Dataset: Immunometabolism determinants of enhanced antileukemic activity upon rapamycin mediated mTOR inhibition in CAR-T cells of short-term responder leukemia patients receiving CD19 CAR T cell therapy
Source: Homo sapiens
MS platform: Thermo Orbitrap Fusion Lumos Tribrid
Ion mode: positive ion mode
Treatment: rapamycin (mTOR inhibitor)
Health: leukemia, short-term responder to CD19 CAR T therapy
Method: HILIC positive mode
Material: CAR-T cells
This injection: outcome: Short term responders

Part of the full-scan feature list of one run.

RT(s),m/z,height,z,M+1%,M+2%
69,224.186,1.4e6,-,-,-
69,131.107,1.1e6,-,-,-
69,362.290,9.0e5,-,-,-
69,468.389,8.7e5,-,-,-
69,540.447,6.8e5,-,-,-
69,550.265,5.9e5,-,-,-
69,263.128,5.8e5,-,-,-
69,103.802,5.4e5,-,-,-
69,103.804,3.4e5,-,-,-
69,147.102,3.4e5,-,-,-
69,684.394,3.3e5,-,-,-
69,277.107,3.3e5,-,-,-
69,382.316,2.5e5,-,-,-
70,103.075,1.0e6,-,-,-
70,279.123,1.0e6,-,-,-
70,453.168,1.0e6,1,26,-
70,103.054,9.1e5,-,-,-
70,526.431,9.0e5,-,-,-
70,846.441,7.2e5,-,-,-
70,106.065,6.6e5,-,-,-
70,104.062,6.4e5,-,-,-
70,117.070,6.0e5,-,-,-
70,132.081,6.0e5,-,-,-
70,245.136,5.2e5,-,-,-
70,180.102,4.7e5,-,-,-
70,79.042,4.6e5,-,-,-
70,115.054,4.4e5,-,-,-
70,250.025,3.8e5,-,-,-
70,350.305,3.3e5,-,-,-
70,127.039,2.9e5,-,-,-
70,129.055,2.5e5,-,-,-
70,136.112,2.2e5,-,-,-
70,265.253,1.4e6,-,-,-
70,445.233,1.4e6,-,-,-
70,570.457,1.3e6,-,-,-
70,267.123,1.2e6,-,-,-
70,512.416,1.1e6,-,-,-
70,121.065,1.0e6,-,-,-
70,431.207,9.6e5,-,-,-
70,369.263,6.0e5,-,-,-
